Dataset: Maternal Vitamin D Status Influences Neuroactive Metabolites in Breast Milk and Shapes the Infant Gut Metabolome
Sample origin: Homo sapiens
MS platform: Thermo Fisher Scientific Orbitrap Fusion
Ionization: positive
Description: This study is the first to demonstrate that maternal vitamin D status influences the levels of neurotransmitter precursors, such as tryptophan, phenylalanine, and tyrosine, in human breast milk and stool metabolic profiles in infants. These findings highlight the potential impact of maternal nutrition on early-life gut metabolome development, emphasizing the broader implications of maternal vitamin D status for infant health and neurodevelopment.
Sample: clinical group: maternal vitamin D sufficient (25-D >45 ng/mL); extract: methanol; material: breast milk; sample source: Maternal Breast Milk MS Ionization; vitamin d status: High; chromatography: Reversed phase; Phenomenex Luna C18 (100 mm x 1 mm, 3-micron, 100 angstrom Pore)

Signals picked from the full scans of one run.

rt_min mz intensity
34.94 502.994 5.1e4
34.94 101.509 3.3e4
34.94 182.962 3.1e4
34.94 434.300 1.8e4
34.94 485.987 1.7e4
34.94 597.045 1.5e4
34.94 224.992 1.4e4
34.94 286.676 1.9e4
34.94 137.964 1.4e4
34.94 500.421 1.3e4
34.95 371.348 1.4e4
34.95 371.254 1.3e4
34.96 371.294 4.3e4
34.96 123.964 3.1e4
34.96 326.691 2.8e4
34.96 372.301 2.3e4
34.96 286.906 1.8e4
34.96 354.932 1.6e4
34.96 172.991 1.4e4
34.96 499.959 1.1e5
34.96 433.298 9.4e4
34.96 149.931 8.4e4
34.96 178.991 5.5e4
34.96 119.014 5.1e4
34.96 284.911 4.6e4
34.96 112.519 3.9e4
34.96 130.522 3.4e4
34.96 133.975 3.1e4
34.96 520.967 2.9e4
34.96 478.399 2.6e4
34.96 459.385 1.9e4
34.96 512.243 1.7e4
34.96 148.953 1.7e4
34.96 207.124 1.6e4
34.96 130.492 1.5e4
34.96 522.962 1.5e4
34.96 166.991 1.4e4
34.96 324.202 1.3e4
34.97 458.391 9.3e4
34.97 167.999 6.2e4
34.97 309.191 2.7e4
34.97 410.275 2.4e4
34.97 150.996 2.1e4
34.97 181.996 1.9e4
34.97 216.087 1.6e4
34.98 121.966 6.4e4
34.98 154.967 3.4e4
34.98 201.973 1.4e4
34.98 560.390 1.3e4
34.98 544.986 8.0e4
34.98 247.166 2.2e4
34.98 372.298 2.1e4
34.98 189.980 2.1e4
34.98 494.811 2.0e4
34.98 196.994 1.8e4
34.99 125.964 3.6e4
34.99 110.008 3.5e4
34.99 224.988 2.4e4
34.99 371.349 1.7e4
34.99 181.978 1.7e4
35.00 331.916 1.7e4
35.01 434.301 2.0e4
35.01 371.289 2.0e4
35.02 140.951 3.9e4
35.02 447.368 1.5e4
35.02 223.096 1.4e4
35.03 283.175 2.6e4
35.03 103.956 1.8e4
35.03 171.985 1.4e4
35.04 126.972 6.6e4
35.04 371.279 1.5e4
35.05 149.988 2.2e4
35.05 432.280 1.5e4
35.05 389.345 4.8e4
35.05 371.268 2.8e4
35.05 372.304 2.5e4
35.05 371.369 2.2e4
35.06 142.967 2.5e4
35.08 371.231 2.4e4
35.09 100.014 2.3e4
35.10 188.958 9.9e4
35.10 166.954 1.7e4
35.11 504.952 6.4e4
35.11 547.976 3.0e4
35.12 166.983 1.7e4
35.12 110.522 1.6e4
35.13 150.014 3.0e4
35.13 434.301 2.2e4
35.14 371.401 2.5e4
35.14 503.959 1.9e4
35.15 372.302 3.4e4
35.15 112.520 2.5e4
35.15 372.297 1.6e4
35.16 372.332 2.6e4
35.16 434.300 1.7e4
35.16 371.232 1.4e4
35.16 181.996 1.3e4
35.17 173.030 2.4e4
35.18 543.285 9.6e4
35.18 371.364 3.5e4
35.18 371.262 3.3e4
35.18 387.310 1.4e4
35.19 190.957 9.3e4
35.19 615.342 4.3e4
35.19 450.317 2.6e4
35.19 491.001 1.7e4
35.19 388.254 1.6e4
35.19 371.283 1.6e4
35.19 173.545 1.5e4
35.20 285.676 3.0e4
35.20 110.522 2.8e4
35.21 371.227 2.9e4
35.22 610.363 4.0e4
35.22 305.192 3.9e4
35.22 372.304 2.8e4
35.22 327.201 1.4e4
35.23 371.334 8.6e4
35.23 544.287 3.3e4
35.23 100.014 2.2e4
35.23 371.404 2.1e4
35.23 145.035 2.0e4
35.24 371.338 4.6e4
35.24 559.993 1.6e4
35.24 223.169 1.3e4
35.25 112.520 2.5e4
35.25 369.312 1.9e4
35.27 110.522 3.4e4
35.27 344.228 2.3e4
35.27 163.991 1.8e4
35.27 450.818 1.7e4
35.27 517.000 5.5e4
35.27 100.014 2.0e4
35.27 611.366 1.9e4
35.27 371.380 1.6e4
35.27 434.300 1.6e4
35.28 378.238 1.5e4
35.28 333.300 1.4e4
35.29 459.929 1.6e4
35.29 123.079 1.3e4
35.31 371.289 3.4e4
35.31 616.345 1.5e4
35.31 186.951 1.4e4
35.32 542.985 6.0e4
35.32 410.275 1.4e4
35.33 165.983 7.7e4
35.33 282.910 3.9e4
35.34 369.318 3.3e4
35.36 518.965 2.1e4
35.36 314.147 1.3e4
35.37 327.469 4.1e4
35.37 546.956 2.8e4
35.37 398.275 1.8e4
35.37 158.965 1.4e4
35.38 111.522 4.9e4
35.38 205.017 1.9e4
35.38 277.028 1.4e4
35.39 202.180 5.3e4
35.39 199.029 1.5e4
35.39 163.991 1.4e4
35.39 522.937 1.3e4
35.40 501.959 8.4e4
35.40 504.927 2.1e4
35.40 241.884 1.9e4
35.41 622.861 5.5e4
35.41 498.961 4.9e4
35.41 539.987 3.3e4
35.41 382.180 1.8e4
35.41 515.963 1.3e4
35.41 371.348 2.2e4
35.41 200.991 1.5e4
35.42 372.303 2.7e4
35.42 186.951 1.6e4
35.43 147.931 7.8e4
35.43 122.964 4.7e4
35.43 186.961 1.5e4
35.43 371.379 1.4e4
35.43 110.522 3.7e4
35.43 371.271 2.4e4
35.44 130.008 6.4e4
35.44 158.957 1.4e4
35.45 518.965 2.0e4
35.45 179.986 1.6e4
35.45 186.951 1.4e4
35.47 188.958 8.7e4
35.47 371.339 4.4e4
35.47 371.291 3.5e4
35.47 371.251 1.7e4
35.48 434.301 1.4e4
35.48 623.864 1.4e4
35.49 200.996 1.4e4
35.50 355.139 2.8e4
35.51 222.096 2.8e4
35.51 132.004 2.1e4
35.51 371.352 2.1e4
35.52 188.958 7.7e4
35.52 329.455 3.5e4
35.52 163.991 1.5e4
35.53 369.312 2.1e4
35.54 372.332 3.4e4
35.54 197.001 1.3e4
35.55 371.265 4.3e4
35.55 186.951 1.6e4
35.56 646.885 1.9e4
35.56 371.272 1.6e4
35.56 543.958 1.5e4
35.56 242.011 6.6e4
35.57 198.085 2.7e4
35.58 147.971 5.9e4
35.58 109.022 2.7e4
35.58 158.957 1.6e4
35.58 134.477 1.4e4
35.58 154.986 1.3e4
35.58 228.986 1.3e4
35.59 201.976 2.7e4
35.59 129.979 1.4e4
35.61 427.361 2.6e4
35.61 352.141 1.3e4
35.62 110.522 4.0e4
35.62 371.344 2.7e4
35.63 371.399 2.7e4
35.63 186.960 2.3e4
35.63 621.854 2.3e4
35.63 300.201 1.8e4
35.63 371.620 1.4e4
35.64 138.995 1.1e5
35.64 369.313 2.5e4
35.65 153.011 4.0e4
35.66 371.228 2.9e4
35.66 211.438 1.3e4
35.67 167.982 7.3e4
35.67 110.522 3.3e4
35.67 186.951 1.8e4
35.67 181.951 1.5e4
35.68 183.989 3.9e4
35.68 427.361 2.6e4
35.68 158.964 3.7e4
35.68 186.961 3.3e4
35.68 158.965 2.8e4
35.68 371.285 2.1e4
35.68 148.958 1.7e4
35.68 228.986 1.3e4
35.69 186.951 2.1e4
35.69 158.957 2.0e4
35.69 155.987 1.8e4
35.69 202.016 1.4e4
35.71 110.522 3.4e4
35.72 114.964 4.1e4
35.72 299.913 2.5e4
35.72 382.180 1.3e4
35.73 155.994 9.3e4
35.73 148.019 3.5e4
35.73 228.986 1.6e4
35.73 113.961 1.6e4
35.73 301.888 1.3e4
35.73 418.379 1.3e4
35.73 184.986 1.1e5
35.73 217.957 2.6e4
35.73 200.991 2.2e4
35.73 612.833 1.3e4
35.74 188.960 3.1e4
35.75 254.649 4.0e4
35.75 328.233 1.6e4
35.75 112.520 1.5e4
35.75 371.340 2.9e4
35.76 350.966 2.1e4
35.78 371.227 2.7e4
35.79 184.986 1.1e5
35.79 117.935 1.9e4
35.79 170.469 1.5e4
35.80 371.267 4.2e4
35.82 371.288 2.7e4
35.82 371.344 2.7e4
35.83 141.983 1.1e5
35.83 371.352 1.6e4
35.83 138.988 1.4e4
35.84 284.207 1.9e4
35.85 488.242 5.8e4
35.85 110.522 3.5e4
35.85 287.889 2.9e4
35.85 304.891 1.0e5
35.85 371.399 2.6e4
35.86 371.262 4.0e4
35.86 471.240 3.0e4
35.87 143.040 3.9e4
35.87 158.957 1.8e4
35.87 228.986 1.4e4
35.88 141.983 9.7e4
35.88 159.965 9.7e4
35.88 187.957 8.1e4
35.88 170.981 4.9e4
35.88 110.522 3.0e4
35.88 112.520 1.3e4
35.89 258.886 2.6e4
35.89 489.246 1.9e4
35.89 371.359 2.2e4
35.89 514.242 1.3e4
35.90 201.976 2.8e4
35.91 170.978 2.7e4
35.92 126.956 4.9e4
35.92 127.967 4.3e4
35.92 371.368 3.9e4
35.92 129.951 2.0e4
35.92 158.957 1.9e4
35.92 371.380 1.8e4
35.92 371.254 1.7e4
35.93 180.990 4.2e4
35.93 372.333 3.0e4
35.93 306.892 2.0e4
35.93 138.991 1.9e4
35.93 369.312 1.4e4
35.94 141.983 9.1e4
35.94 159.962 6.8e4
35.94 135.992 2.9e4
35.94 160.966 2.2e4
35.94 158.965 2.4e4
35.94 244.998 1.6e4
35.96 371.293 4.4e4
35.96 369.319 3.6e4
35.96 302.896 2.0e4
35.97 494.811 4.0e4
35.98 371.284 2.0e4
35.98 371.248 1.3e4
35.99 186.951 2.1e4
35.99 200.991 2.0e4
35.99 408.787 1.5e4
35.99 187.953 1.4e4
36.01 303.884 1.0e5
36.01 275.889 3.4e4
36.01 217.957 3.2e4
36.01 111.522 2.9e4
36.02 276.897 3.6e4
36.02 371.401 2.6e4
36.03 148.977 8.5e4
36.03 110.522 1.9e4
36.03 186.961 2.5e4
36.04 225.987 1.6e4
36.05 112.976 1.3e4
36.06 110.522 2.6e4
36.06 372.332 3.1e4
36.07 200.972 1.0e5
36.07 371.284 2.8e4
36.08 371.357 2.4e4
36.09 145.930 2.7e4
36.09 371.372 2.0e4
36.11 371.363 3.4e4
36.11 158.957 1.7e4
36.13 303.058 3.3e4
36.13 155.974 3.3e4
36.13 197.993 2.2e4
36.15 110.522 2.3e4
36.15 186.961 2.3e4
36.16 371.260 3.0e4
36.17 129.954 1.8e4
36.17 230.946 1.9e4
36.17 194.458 1.4e4
36.18 186.951 1.8e4
36.19 163.940 5.3e4
36.19 371.364 3.4e4
36.19 217.957 2.3e4
36.21 371.368 3.1e4
36.22 174.977 2.0e4
36.24 369.319 2.6e4
36.25 236.939 6.2e4
36.25 371.398 2.0e4
36.25 158.957 1.7e4
36.25 162.998 1.6e4
36.26 372.333 2.7e4
36.26 158.964 2.2e4
36.26 110.522 1.9e4
36.28 232.980 4.5e4
36.28 144.966 1.4e4
36.29 371.364 3.3e4
36.30 186.961 2.2e4
36.30 158.965 1.8e4
36.31 449.813 1.7e4
36.32 172.977 4.3e4
36.33 201.976 4.3e4
36.33 186.951 1.6e4
36.33 158.957 1.6e4
36.33 371.377 1.4e4
36.35 113.966 1.5e4
36.36 158.965 1.9e4
36.36 371.395 1.8e4
36.37 371.278 1.6e4
36.37 158.957 1.5e4
36.38 371.229 2.8e4
36.38 371.249 1.5e4
36.42 217.957 2.3e4
36.43 371.287 3.4e4
36.43 371.354 1.7e4
36.43 158.965 1.7e4
36.43 254.949 1.5e4
36.43 371.275 1.3e4
36.43 190.993 2.1e4
36.44 371.366 3.2e4
36.45 158.966 2.0e4
36.45 296.860 1.6e4
36.46 371.402 2.6e4
36.46 217.957 2.2e4
36.46 186.962 2.0e4
